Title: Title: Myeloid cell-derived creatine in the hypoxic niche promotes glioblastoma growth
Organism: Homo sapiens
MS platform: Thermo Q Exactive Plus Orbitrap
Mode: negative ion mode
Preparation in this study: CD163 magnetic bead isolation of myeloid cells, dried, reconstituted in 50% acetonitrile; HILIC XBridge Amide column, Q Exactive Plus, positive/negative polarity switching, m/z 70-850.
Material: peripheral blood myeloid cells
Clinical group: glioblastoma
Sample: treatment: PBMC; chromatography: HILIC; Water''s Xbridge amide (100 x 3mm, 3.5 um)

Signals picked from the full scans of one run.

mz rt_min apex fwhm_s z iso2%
109.0406 7.75 3.5e4 80 - -
176.9811 7.75 3.4e4 20 - -
303.1716 7.78 8.0e4 8 - -
203.0232 7.78 4.7e4 54 - -
110.0360 7.78 3.9e4 12 - -
109.0043 7.78 3.9e4 56 - -
119.0442 7.78 3.7e4 95 - -
258.0565 7.78 3.5e4 16 - -
151.0514 7.78 3.4e4 80 - -
136.0405 7.78 3.0e4 60 - -
417.0258 7.78 2.2e4 22 - -
203.1039 7.78 2.1e4 14 - -
201.0256 7.82 2.3e5 102 - -
119.0305 7.82 2.1e5 44 - -
223.0201 7.82 2.0e5 22 - -
156.9979 7.82 1.5e5 14 - -
256.0595 7.82 1.4e5 14 - -
299.0065 7.82 8.1e4 28 - -
156.9856 7.82 4.0e4 12 - -
229.9969 7.82 3.9e4 16 - -
187.0380 7.82 3.7e4 12 - -
142.9986 7.85 1.1e5 22 - -
141.0617 7.85 3.4e4 80 - -
396.9838 7.85 2.6e4 22 - -
113.0357 7.85 2.5e4 28 - -
141.0113 7.88 6.8e4 28 - -
146.9660 7.88 4.4e4 34 - -
140.9727 7.88 3.0e4 24 - -
143.9915 7.88 2.9e4 48 - -
84.0288 7.88 2.3e4 10 - -
108.9019 7.92 2.1e5 42 - -
137.0357 7.92 1.5e5 14 - -
314.9803 7.92 9.4e4 58 - -
114.0197 7.92 6.8e4 100 - -
138.0197 7.92 4.6e4 100 - -
181.0142 7.92 3.7e4 8 - -
89.0476 7.92 3.6e4 36 - -
119.0541 7.92 3.0e4 48 - -
127.0401 7.92 2.7e4 24 - -
112.9878 7.92 2.7e4 24 - -
122.0248 7.95 7.0e4 54 - -
154.0371 7.95 3.3e4 22 - -
185.1184 7.95 2.4e4 42 - -
148.0439 7.98 1.3e5 46 - -
115.0594 7.98 8.4e4 60 - -
220.9960 7.98 6.2e4 48 - -
119.0810 7.98 3.9e4 145 - -
157.1234 7.98 2.6e4 46 - -
141.0629 7.98 2.6e4 28 - -
92.0376 7.98 2.2e4 16 - -
165.0750 8.01 1.8e4 24 - -
119.0308 8.05 2.3e5 36 - -
97.0406 8.05 5.4e4 105 - -
125.0245 8.05 3.6e4 14 - -
173.0091 8.08 2.1e5 48 - -
89.0234 8.08 1.4e5 28 - -
176.0929 8.08 1.0e5 10 - -
60.0192 8.08 1.0e5 14 - -
61.0204 8.08 7.6e4 18 - -
252.9786 8.08 4.4e4 52 - -
254.0156 8.08 3.8e4 42 - -
96.0091 8.08 3.7e4 76 - -
320.9974 8.08 3.4e4 46 - -
233.0303 8.08 2.9e4 26 - -
89.0025 8.08 2.9e4 38 - -
156.9381 8.08 2.6e4 50 - -
215.0328 8.11 1.7e5 12 - -
142.9986 8.11 1.4e5 12 - -
140.0354 8.11 3.1e4 30 - -
217.0298 8.15 6.8e4 10 - -
92.0334 8.15 5.8e4 24 - -
119.0492 8.15 4.2e4 22 - -
61.0053 8.15 1.3e4 18 - -
171.1390 8.18 2.6e4 16 - -
140.8400 8.18 2.3e4 26 - -
280.1556 8.21 1.4e5 10 - -
141.0228 8.21 6.8e4 26 - -
60.0298 8.21 1.7e4 22 - -
174.9926 8.25 8.2e4 64 - -
130.0419 8.25 6.0e4 32 - -
136.8630 8.25 3.3e4 36 - -
100.9609 8.25 3.0e4 42 - -
144.0456 8.25 2.8e4 36 - -
146.0249 8.25 2.3e4 30 - -
336.9715 8.28 3.5e4 16 - -
127.0401 8.28 3.0e4 22 - -
214.9496 8.28 2.9e4 44 - -
95.0251 8.28 2.4e4 34 - -
114.0301 8.28 2.4e4 14 - -
352.9457 8.28 2.3e4 14 - -
102.0277 8.28 2.2e4 12 - -
119.0177 8.31 2.1e5 10 - -
180.0667 8.31 1.3e5 10 - -
141.0113 8.31 7.0e4 44 - -
396.9838 8.31 2.8e4 18 - -
166.9839 8.31 2.6e4 16 - -
198.9756 8.35 5.9e4 34 - -
94.0387 8.35 3.8e4 28 - -
412.9581 8.35 2.2e4 12 - -
156.9978 8.38 1.4e5 40 - -
